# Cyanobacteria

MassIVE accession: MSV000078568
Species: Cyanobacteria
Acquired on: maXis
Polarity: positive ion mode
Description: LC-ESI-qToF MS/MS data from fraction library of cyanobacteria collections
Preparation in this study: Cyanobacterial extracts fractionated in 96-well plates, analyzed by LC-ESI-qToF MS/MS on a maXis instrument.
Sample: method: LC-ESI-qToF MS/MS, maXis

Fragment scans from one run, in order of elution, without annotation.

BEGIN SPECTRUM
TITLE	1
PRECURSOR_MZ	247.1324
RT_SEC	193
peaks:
119.050 98
121.103 96
134.980 106
143.031 126
155.085 212
157.102 106
159.066 102
159.119 96
161.068 141
168.917 171
179.105 149
186.066 96
190.158 114
191.108 122
193.064 106
202.139 104
203.106 155
204.107 534
206.961 96
224.972 128
227.095 100
247.129 999
END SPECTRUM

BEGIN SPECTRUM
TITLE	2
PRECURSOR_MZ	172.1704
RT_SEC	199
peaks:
111.047 54
112.954 52
116.106 70
117.069 59
117.108 54
124.035 66
128.061 48
128.948 49
129.065 60
130.051 53
130.160 180
134.980 143
135.127 68
136.984 50
142.042 54
151.052 81
153.094 65
156.995 57
163.027 54
170.058 53
170.110 52
172.169 999
END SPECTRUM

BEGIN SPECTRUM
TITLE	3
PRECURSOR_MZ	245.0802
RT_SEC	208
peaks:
97.996 83
105.069 97
116.061 81
119.089 83
127.113 91
141.067 77
142.064 98
151.079 118
157.097 77
177.101 86
188.094 91
193.128 83
196.098 84
203.102 331
204.107 127
209.085 76
217.018 83
218.102 84
226.092 114
227.100 77
236.110 142
245.077 999
END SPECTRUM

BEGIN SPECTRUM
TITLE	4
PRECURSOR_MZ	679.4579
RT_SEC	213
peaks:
166.011 64
179.061 65
214.895 62
220.931 85
299.198 60
305.197 70
316.109 65
321.172 66
333.206 61
341.206 151
342.188 68
343.224 218
344.223 94
345.212 65
357.199 163
358.211 62
359.107 73
359.219 999
360.220 376
428.507 79
443.245 62
461.445 94
END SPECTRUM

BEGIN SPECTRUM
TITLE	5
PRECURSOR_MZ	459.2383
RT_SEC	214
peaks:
138.046 81
187.071 60
232.113 63
233.112 83
249.102 107
289.139 56
313.172 108
319.074 57
320.188 69
339.197 85
343.238 65
350.172 57
383.222 69
384.219 72
391.234 65
397.204 127
399.215 122
414.343 58
420.150 71
442.237 86
457.218 177
459.234 999
END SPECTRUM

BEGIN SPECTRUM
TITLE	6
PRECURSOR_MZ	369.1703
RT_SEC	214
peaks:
111.048 79
118.062 65
163.115 85
165.056 90
165.076 70
175.118 101
175.152 81
194.102 66
206.097 77
262.986 87
267.137 68
274.186 85
275.086 70
287.155 77
307.158 73
309.155 125
316.198 89
322.082 66
339.213 84
348.721 93
353.053 70
369.168 999
END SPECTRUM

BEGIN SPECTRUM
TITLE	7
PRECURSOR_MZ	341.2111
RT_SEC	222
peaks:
105.070 47
145.102 47
148.953 45
159.116 59
167.082 56
169.068 44
173.095 48
183.110 52
213.157 49
215.179 49
231.147 48
236.105 50
244.108 52
263.166 45
281.133 45
297.119 50
313.186 53
319.174 68
322.193 49
338.187 51
339.356 53
341.210 999
END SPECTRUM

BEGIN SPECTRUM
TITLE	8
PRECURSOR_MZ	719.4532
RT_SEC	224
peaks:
327.195 37
341.205 365
342.212 72
343.225 84
399.213 35
401.229 999
402.231 247
402.293 36
404.252 33
END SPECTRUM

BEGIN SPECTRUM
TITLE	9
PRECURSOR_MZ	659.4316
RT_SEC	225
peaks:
231.183 100
246.124 72
278.180 96
281.170 79
293.037 91
323.087 69
325.233 76
341.114 67
341.142 84
341.209 999
342.212 296
343.187 105
343.220 121
357.209 90
372.140 77
383.221 74
389.194 107
390.255 69
401.233 153
557.024 69
597.306 69
645.080 71
END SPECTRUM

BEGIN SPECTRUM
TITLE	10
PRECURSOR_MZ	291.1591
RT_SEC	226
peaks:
109.065 57
111.082 57
121.102 53
144.102 44
147.042 43
147.116 41
149.136 37
160.049 585
160.134 133
161.050 47
175.037 176
201.089 124
217.079 78
218.092 217
219.094 53
235.094 999
236.096 82
259.131 167
260.136 68
273.219 41
289.140 69
291.156 480
END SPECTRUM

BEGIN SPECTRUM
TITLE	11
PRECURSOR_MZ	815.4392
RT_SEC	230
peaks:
175.126 49
177.091 33
189.911 33
277.110 33
288.020 46
323.201 36
339.193 157
399.214 352
400.220 79
401.226 64
403.233 36
419.194 36
437.191 999
438.196 294
439.201 61
440.187 37
443.241 47
453.257 37
518.239 38
539.133 33
703.713 34
724.395 41
END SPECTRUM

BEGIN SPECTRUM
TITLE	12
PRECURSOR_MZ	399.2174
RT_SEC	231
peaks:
143.086 17
143.109 28
171.116 17
183.119 16
203.063 17
237.082 17
253.212 16
260.944 16
284.115 18
288.124 17
309.219 19
311.101 16
319.160 38
339.191 242
340.196 41
341.165 16
341.201 30
359.210 16
367.212 17
397.177 18
397.207 27
399.215 999
END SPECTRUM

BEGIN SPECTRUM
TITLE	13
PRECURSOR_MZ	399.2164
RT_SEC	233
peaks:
161.103 33
162.062 33
211.142 35
231.105 32
240.727 31
281.054 31
308.125 31
311.235 33
322.189 35
325.214 34
331.751 31
336.020 31
337.128 35
339.192 152
340.197 60
341.170 41
341.204 50
342.203 32
355.183 32
383.221 52
397.197 57
399.215 999
END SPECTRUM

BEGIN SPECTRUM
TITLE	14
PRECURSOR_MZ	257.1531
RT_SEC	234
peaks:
97.068 77
132.997 75
149.092 93
159.114 78
169.048 90
179.104 72
179.961 139
180.088 86
196.087 86
198.043 75
199.126 85
203.182 77
208.085 88
211.113 90
212.095 81
213.142 70
214.125 72
217.090 83
220.090 73
235.096 81
237.191 95
257.150 999
END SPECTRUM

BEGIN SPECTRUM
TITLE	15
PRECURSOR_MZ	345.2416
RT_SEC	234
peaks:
109.098 80
117.145 95
119.059 73
130.071 98
142.073 86
144.104 73
200.000 82
204.108 91
211.790 77
219.184 86
231.068 78
246.921 75
250.959 71
267.155 78
278.965 120
281.117 78
284.075 86
284.207 98
305.089 73
328.197 70
343.225 965
345.238 999
END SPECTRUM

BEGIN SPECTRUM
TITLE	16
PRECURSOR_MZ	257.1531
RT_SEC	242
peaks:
105.070 65
125.112 63
131.088 60
149.063 60
151.121 78
155.083 62
158.111 78
160.992 82
176.984 78
178.157 62
179.963 60
184.071 69
189.157 65
196.860 85
207.081 75
216.081 86
219.129 65
219.211 66
245.092 78
247.137 88
254.023 111
257.150 999
END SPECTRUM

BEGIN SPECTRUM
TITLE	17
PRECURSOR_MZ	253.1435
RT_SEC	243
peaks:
110.100 56
136.068 60
137.135 63
149.138 57
162.050 64
172.965 55
175.110 60
179.142 53
205.044 63
207.181 70
210.094 61
211.094 65
215.102 57
216.078 56
219.126 64
221.114 53
230.132 90
235.168 74
237.094 56
243.095 69
251.035 102
253.143 999
END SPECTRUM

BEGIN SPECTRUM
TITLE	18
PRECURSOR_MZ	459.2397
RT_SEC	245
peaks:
48.993 66
147.116 62
160.125 65
161.096 62
211.110 62
218.201 63
237.062 105
240.187 65
261.018 63
266.210 74
275.155 65
281.191 72
284.061 109
293.030 62
295.033 65
298.008 82
327.197 76
340.192 96
350.112 74
384.176 73
399.218 181
459.235 999
END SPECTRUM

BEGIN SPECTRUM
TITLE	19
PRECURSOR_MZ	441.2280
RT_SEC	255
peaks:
105.072 50
142.076 45
143.083 53
147.114 75
175.108 49
241.073 54
255.180 57
272.078 45
321.178 181
322.188 67
323.199 72
343.242 45
368.181 49
369.118 50
379.159 56
381.204 250
382.207 96
383.200 45
391.951 51
439.204 48
439.265 48
441.222 999
END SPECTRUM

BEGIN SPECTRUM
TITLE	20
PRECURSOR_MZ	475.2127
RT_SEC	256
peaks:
119.905 96
128.064 87
143.095 91
158.024 92
169.105 103
207.113 78
241.141 78
246.096 84
282.922 85
287.152 82
303.139 92
313.190 87
334.880 80
343.175 98
344.671 91
386.204 85
415.180 91
416.197 101
417.204 80
457.189 84
473.208 103
475.209 999
END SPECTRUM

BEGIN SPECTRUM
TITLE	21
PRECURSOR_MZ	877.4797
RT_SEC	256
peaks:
321.182 137
322.185 59
323.194 31
381.202 322
382.207 56
383.215 43
441.225 999
442.228 217
443.240 59
457.193 30
459.234 195
460.243 50
END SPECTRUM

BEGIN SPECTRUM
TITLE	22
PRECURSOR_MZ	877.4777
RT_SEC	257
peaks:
321.184 83
381.203 121
382.206 36
441.226 999
442.230 209
443.234 75
459.236 137
END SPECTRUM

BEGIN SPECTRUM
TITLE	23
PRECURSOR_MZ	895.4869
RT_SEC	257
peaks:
175.110 33
226.946 47
270.126 32
321.185 58
322.190 87
323.192 46
330.140 47
339.190 83
381.205 79
382.214 64
383.219 33
386.203 42
399.216 187
400.217 44
441.224 64
457.201 91
459.236 999
460.238 348
461.242 87
462.250 31
657.856 34
719.209 31
END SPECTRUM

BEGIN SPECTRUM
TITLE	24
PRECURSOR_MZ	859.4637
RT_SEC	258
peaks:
174.061 57
183.116 64
219.023 58
226.958 75
227.086 65
305.156 65
318.045 67
321.181 159
330.144 60
381.205 470
382.210 112
385.180 58
385.958 88
441.225 999
441.294 62
442.228 330
443.132 72
443.230 81
459.238 68
595.226 58
694.703 67
728.778 69
END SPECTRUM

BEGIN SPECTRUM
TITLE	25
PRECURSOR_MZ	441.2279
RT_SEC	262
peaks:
105.031 68
130.076 73
162.105 67
162.136 67
205.135 62
233.109 66
233.142 61
263.063 65
274.084 67
283.136 63
321.178 89
323.195 238
327.015 68
374.324 63
381.205 222
382.214 98
383.217 228
384.214 135
393.256 63
417.187 63
438.187 86
441.224 999
END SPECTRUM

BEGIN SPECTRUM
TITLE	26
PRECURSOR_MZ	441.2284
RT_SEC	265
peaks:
106.076 48
110.977 45
121.098 50
142.085 47
159.079 43
161.093 45
175.112 45
190.125 45
209.137 57
243.146 46
245.146 68
280.074 43
285.031 44
321.179 89
323.198 173
350.209 50
381.203 222
382.210 71
383.220 227
384.225 56
439.271 47
441.225 999
END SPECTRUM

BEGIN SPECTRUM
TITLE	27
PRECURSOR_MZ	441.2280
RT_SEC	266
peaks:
161.129 36
183.140 25
196.137 26
207.993 24
215.832 26
285.031 31
321.184 95
322.188 25
323.197 121
324.198 40
335.867 25
354.236 31
364.973 26
381.130 30
381.206 241
382.210 73
383.218 245
384.225 40
393.003 25
426.108 26
426.166 39
441.223 999
END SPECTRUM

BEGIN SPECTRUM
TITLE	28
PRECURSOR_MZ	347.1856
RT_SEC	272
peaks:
117.073 67
123.084 64
147.118 64
161.137 83
164.124 65
199.151 74
217.119 128
229.157 70
241.083 69
259.073 70
259.129 293
260.139 64
267.217 69
285.222 135
286.228 87
287.166 73
296.231 67
306.119 74
344.227 68
345.109 67
345.203 175
347.183 999
END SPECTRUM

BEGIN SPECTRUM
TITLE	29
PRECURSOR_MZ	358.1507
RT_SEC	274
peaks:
122.069 37
133.024 35
137.057 41
145.097 39
177.125 33
186.032 177
188.028 41
196.111 32
235.075 31
243.074 42
244.079 52
255.208 35
260.070 39
261.079 31
281.191 32
297.189 38
325.173 49
328.138 53
339.201 40
341.207 35
356.187 39
358.149 999
END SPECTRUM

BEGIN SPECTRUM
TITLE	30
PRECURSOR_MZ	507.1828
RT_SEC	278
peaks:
125.034 489
151.074 815
159.076 597
161.103 500
161.134 597
173.093 543
201.119 500
222.096 543
223.939 521
231.132 673
234.091 999
257.145 977
318.124 695
360.794 521
391.124 695
398.227 554
399.238 869
399.298 543
416.196 576
429.212 489
460.398 489
488.205 727
END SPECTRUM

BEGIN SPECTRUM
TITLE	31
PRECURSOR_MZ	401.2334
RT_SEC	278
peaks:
149.094 154
161.119 116
162.064 135
197.973 109
225.162 120
241.156 360
283.203 279
323.209 137
325.214 386
327.192 148
327.233 135
339.190 469
340.195 107
341.167 144
341.208 285
342.221 152
343.225 107
359.222 141
383.222 296
384.230 114
399.213 999
401.228 988
END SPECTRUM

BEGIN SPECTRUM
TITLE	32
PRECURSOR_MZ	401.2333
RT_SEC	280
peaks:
147.118 152
199.109 106
223.142 123
241.155 243
267.172 110
283.205 136
317.146 100
323.160 119
323.200 186
324.204 223
325.212 608
326.219 208
327.190 129
327.229 268
339.192 190
341.210 664
342.209 147
343.224 235
383.224 295
384.226 142
399.202 361
401.228 999
END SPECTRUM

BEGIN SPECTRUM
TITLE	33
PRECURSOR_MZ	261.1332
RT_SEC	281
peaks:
109.096 84
146.113 102
148.063 85
160.062 87
163.027 90
165.908 84
176.083 81
176.990 100
184.025 84
187.153 84
190.158 92
194.105 89
217.996 92
219.098 102
221.149 85
238.091 92
242.041 93
259.125 129
259.167 279
259.238 122
259.285 82
261.130 999
END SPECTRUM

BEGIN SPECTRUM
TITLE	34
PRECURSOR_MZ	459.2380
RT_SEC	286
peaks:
143.088 111
169.102 104
220.069 221
251.811 107
284.155 111
299.200 119
317.218 104
321.181 164
339.194 588
358.211 135
371.178 364
379.397 125
379.870 104
382.210 137
383.213 354
399.217 809
400.214 289
401.218 106
457.207 164
457.257 180
457.297 119
459.233 999
END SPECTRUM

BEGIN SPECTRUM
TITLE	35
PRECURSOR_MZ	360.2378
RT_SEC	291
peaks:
109.102 50
136.084 75
145.104 50
146.072 59
151.123 55
158.095 63
159.119 79
161.097 66
163.081 71
164.078 53
166.068 131
168.105 60
181.091 63
199.062 51
200.161 55
207.936 52
258.186 73
281.191 67
299.203 109
328.205 65
341.210 51
360.235 999
END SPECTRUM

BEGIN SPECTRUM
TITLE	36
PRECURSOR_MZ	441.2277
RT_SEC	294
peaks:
107.086 65
134.976 66
145.100 63
159.115 78
163.037 79
165.125 72
168.916 71
171.083 71
175.107 68
211.070 72
225.126 69
245.089 68
253.196 68
256.934 71
279.095 65
305.173 65
321.180 160
322.179 101
381.203 478
382.202 88
407.219 69
441.224 999
END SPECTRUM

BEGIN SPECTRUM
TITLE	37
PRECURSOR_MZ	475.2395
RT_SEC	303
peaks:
95.086 324
211.061 306
216.986 318
220.944 393
231.165 295
239.149 295
268.772 295
276.925 295
278.102 306
289.135 422
353.090 295
399.218 595
410.174 416
414.282 358
434.273 295
439.327 508
442.240 687
456.223 497
457.227 393
460.249 324
464.927 370
475.234 999
END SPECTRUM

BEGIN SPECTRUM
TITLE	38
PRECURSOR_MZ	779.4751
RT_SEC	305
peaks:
271.176 56
282.908 60
294.931 57
295.163 103
309.188 98
325.229 58
339.187 109
341.210 109
355.178 79
377.164 57
398.908 70
399.213 641
400.212 115
401.229 999
402.234 128
403.233 93
489.063 66
626.956 58
661.889 60
685.147 58
725.370 60
777.456 85
END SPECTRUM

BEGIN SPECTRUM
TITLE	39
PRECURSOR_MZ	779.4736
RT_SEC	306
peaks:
133.099 87
147.123 88
176.932 82
291.146 80
291.842 88
301.148 105
309.179 194
311.207 90
340.233 82
341.205 80
354.206 88
383.216 151
399.213 753
400.219 311
401.228 999
402.197 85
402.229 180
403.228 107
417.225 133
516.854 112
559.823 93
699.406 82
END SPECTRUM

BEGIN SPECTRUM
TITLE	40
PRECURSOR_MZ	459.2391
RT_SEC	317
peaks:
145.064 68
161.134 74
197.133 78
198.135 63
283.206 113
299.203 77
307.162 72
321.182 445
322.188 214
323.199 66
337.175 108
339.192 915
340.195 243
381.203 185
382.209 74
397.197 217
398.198 86
399.212 999
400.217 341
401.216 147
457.221 100
459.235 922
END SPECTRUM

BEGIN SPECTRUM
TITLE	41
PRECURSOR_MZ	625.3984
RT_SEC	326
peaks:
149.063 107
159.076 80
174.100 78
181.112 127
208.096 105
220.923 84
271.126 111
289.186 78
303.156 78
317.211 144
362.922 96
375.222 96
383.143 92
383.182 82
402.266 90
419.214 119
487.866 80
503.802 148
520.639 86
527.276 80
547.292 88
625.390 999
END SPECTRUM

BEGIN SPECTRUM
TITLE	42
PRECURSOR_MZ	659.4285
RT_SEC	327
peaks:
110.104 69
134.097 63
280.146 69
289.189 72
313.179 70
317.203 114
339.212 66
341.070 102
341.207 999
341.902 80
342.209 347
343.230 67
345.236 117
354.205 82
360.216 70
373.150 60
423.266 60
438.064 78
519.939 66
520.198 66
613.287 87
657.364 92
END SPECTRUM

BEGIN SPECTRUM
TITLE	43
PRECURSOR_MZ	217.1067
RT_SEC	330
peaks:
118.071 86
121.069 90
123.115 88
125.137 92
131.092 130
135.063 123
139.018 105
144.083 88
144.992 101
147.118 130
157.080 88
166.080 99
166.134 107
169.100 103
175.147 93
179.061 107
193.060 103
199.117 99
202.046 111
215.114 88
215.138 95
217.105 999
END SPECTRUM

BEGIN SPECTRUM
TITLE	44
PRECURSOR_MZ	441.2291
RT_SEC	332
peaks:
147.121 81
159.044 81
163.108 73
164.117 81
169.110 75
172.120 76
175.141 76
216.125 85
252.937 73
257.950 85
261.056 76
283.197 81
285.156 76
321.187 152
322.186 122
355.177 103
366.215 73
381.205 864
382.204 224
385.148 73
401.223 96
441.224 999
END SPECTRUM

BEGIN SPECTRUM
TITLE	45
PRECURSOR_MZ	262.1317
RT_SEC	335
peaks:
116.052 341
132.021 51
145.035 58
149.017 51
149.135 60
153.090 59
155.085 57
163.037 54
165.080 45
165.127 72
172.116 999
173.120 74
197.002 50
201.076 46
201.173 62
217.156 55
219.211 46
226.118 57
229.199 46
248.158 64
260.197 46
262.129 636
END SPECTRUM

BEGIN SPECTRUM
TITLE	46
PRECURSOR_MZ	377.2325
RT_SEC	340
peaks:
63.010 84
127.074 77
156.136 128
169.099 76
171.804 76
183.078 92
195.119 76
198.161 84
225.060 81
266.262 77
267.228 98
302.127 117
316.949 79
319.078 89
336.250 120
337.176 128
360.184 145
362.153 81
375.135 155
375.217 158
375.259 106
377.230 999
END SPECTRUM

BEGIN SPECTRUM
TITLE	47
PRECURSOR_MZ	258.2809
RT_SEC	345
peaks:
109.100 63
127.074 58
147.118 62
169.110 60
171.038 56
179.965 59
189.127 65
197.050 59
197.119 57
198.068 57
199.145 77
201.126 60
204.099 67
208.093 52
216.995 64
217.087 56
228.934 74
231.020 63
235.137 58
256.268 97
256.301 188
258.280 999
END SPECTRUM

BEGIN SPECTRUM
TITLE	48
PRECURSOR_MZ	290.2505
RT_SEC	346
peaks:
114.091 200
121.101 223
129.070 209
135.117 627
137.097 237
146.119 200
156.139 999
159.119 237
160.138 218
177.164 432
178.165 195
191.114 251
211.067 256
213.116 246
220.942 228
234.070 279
237.110 200
262.254 200
270.223 209
273.217 232
275.199 218
288.155 358
END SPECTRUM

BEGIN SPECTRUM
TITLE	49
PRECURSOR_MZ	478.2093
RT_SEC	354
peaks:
117.076 62
133.102 38
138.088 41
157.147 48
172.118 53
202.085 48
291.118 83
300.148 39
323.197 40
344.259 181
345.260 76
356.143 39
366.250 52
367.234 42
374.093 39
399.212 124
418.261 42
438.181 39
459.260 54
476.203 82
476.304 42
478.206 999
END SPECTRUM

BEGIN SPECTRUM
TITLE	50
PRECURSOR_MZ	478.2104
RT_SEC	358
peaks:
105.069 14
110.096 9
120.090 11
149.077 10
173.140 9
190.119 10
230.192 10
291.172 11
298.179 10
313.239 11
338.207 10
344.258 116
345.260 35
346.260 12
366.240 48
367.241 21
388.161 11
398.212 16
399.208 17
411.174 10
476.202 11
478.205 999
END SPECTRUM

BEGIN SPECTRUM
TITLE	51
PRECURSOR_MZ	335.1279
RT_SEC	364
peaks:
116.070 20
119.085 20
151.094 20
179.138 20
205.081 49
213.040 21
220.119 20
220.938 19
239.112 19
255.102 35
257.150 33
275.119 23
277.147 21
283.225 19
295.167 133
296.175 66
297.180 28
298.173 27
305.205 29
319.213 29
333.201 23
335.125 999
END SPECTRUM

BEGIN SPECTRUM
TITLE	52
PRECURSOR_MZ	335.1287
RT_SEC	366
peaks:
91.056 8
106.076 8
129.055 8
155.006 8
177.093 7
178.066 8
187.148 8
195.141 8
202.119 9
205.085 18
213.165 8
280.070 8
283.917 7
295.159 12
296.165 9
299.122 8
306.209 8
309.891 8
311.888 8
320.234 11
333.326 8
335.125 999
END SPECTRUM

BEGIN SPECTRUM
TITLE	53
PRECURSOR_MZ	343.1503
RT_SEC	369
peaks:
155.038 45
156.141 35
161.133 32
163.151 45
176.107 38
176.887 33
187.009 32
214.090 31
229.118 33
243.078 34
258.158 33
276.048 32
283.168 32
301.141 184
302.146 43
323.140 204
324.148 97
324.177 32
340.172 42
341.141 93
341.212 61
343.148 999
END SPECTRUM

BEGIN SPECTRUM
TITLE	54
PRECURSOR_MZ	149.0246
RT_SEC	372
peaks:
105.955 41
109.029 48
121.028 194
126.056 47
134.084 39
135.103 56
146.113 49
149.023 999
END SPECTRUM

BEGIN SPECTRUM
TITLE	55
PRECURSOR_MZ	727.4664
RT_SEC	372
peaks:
141.145 78
152.045 84
193.120 106
226.975 86
247.196 70
273.014 70
372.179 76
375.157 64
385.188 64
395.284 70
403.125 80
453.320 75
473.689 66
489.283 73
529.527 78
604.238 67
661.828 81
663.293 69
697.402 66
705.144 75
724.582 67
727.459 999
END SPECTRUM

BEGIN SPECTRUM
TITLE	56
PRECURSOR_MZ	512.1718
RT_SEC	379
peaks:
133.099 504
147.108 464
148.112 474
188.102 545
200.104 515
203.060 474
279.232 484
282.146 474
289.078 575
343.005 726
360.217 474
378.218 999
380.215 464
384.052 504
400.213 747
402.183 515
445.817 474
477.321 535
492.091 494
492.215 585
509.335 949
510.336 888
END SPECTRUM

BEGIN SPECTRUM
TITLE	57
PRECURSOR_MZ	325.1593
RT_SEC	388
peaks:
105.070 13
132.076 12
150.044 12
160.017 10
171.064 31
172.060 10
173.130 29
180.069 46
182.068 12
183.123 12
189.070 10
196.116 15
197.125 12
226.169 13
267.210 116
268.216 15
285.218 13
285.283 18
309.128 26
322.650 48
323.146 33
325.157 999
END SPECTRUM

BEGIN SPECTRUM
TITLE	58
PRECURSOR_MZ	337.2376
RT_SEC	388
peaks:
107.087 61
147.072 59
158.936 56
167.107 82
174.139 68
177.083 55
179.035 61
180.069 61
199.114 56
207.098 999
208.104 70
211.938 67
238.076 59
249.750 63
278.245 109
279.235 153
291.234 57
296.255 60
317.690 66
319.223 104
319.683 64
320.227 63
END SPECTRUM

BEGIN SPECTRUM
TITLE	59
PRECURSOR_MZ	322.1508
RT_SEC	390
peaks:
95.085 59
103.058 72
105.070 178
121.061 64
132.040 83
141.090 70
147.101 69
171.064 707
172.063 78
173.062 74
180.069 999
180.844 69
189.075 100
194.069 58
224.082 64
267.214 61
275.139 67
283.125 145
284.128 61
285.229 60
320.228 150
322.148 591
END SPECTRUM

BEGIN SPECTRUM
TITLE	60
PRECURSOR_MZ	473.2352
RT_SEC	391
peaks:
86.892 117
105.074 105
121.063 117
163.976 107
171.064 346
173.056 176
180.068 815
181.067 99
189.081 107
216.075 115
243.211 103
283.117 113
319.683 103
322.148 999
323.151 255
342.658 119
367.225 103
369.224 123
373.097 148
427.222 107
435.116 125
471.162 103
END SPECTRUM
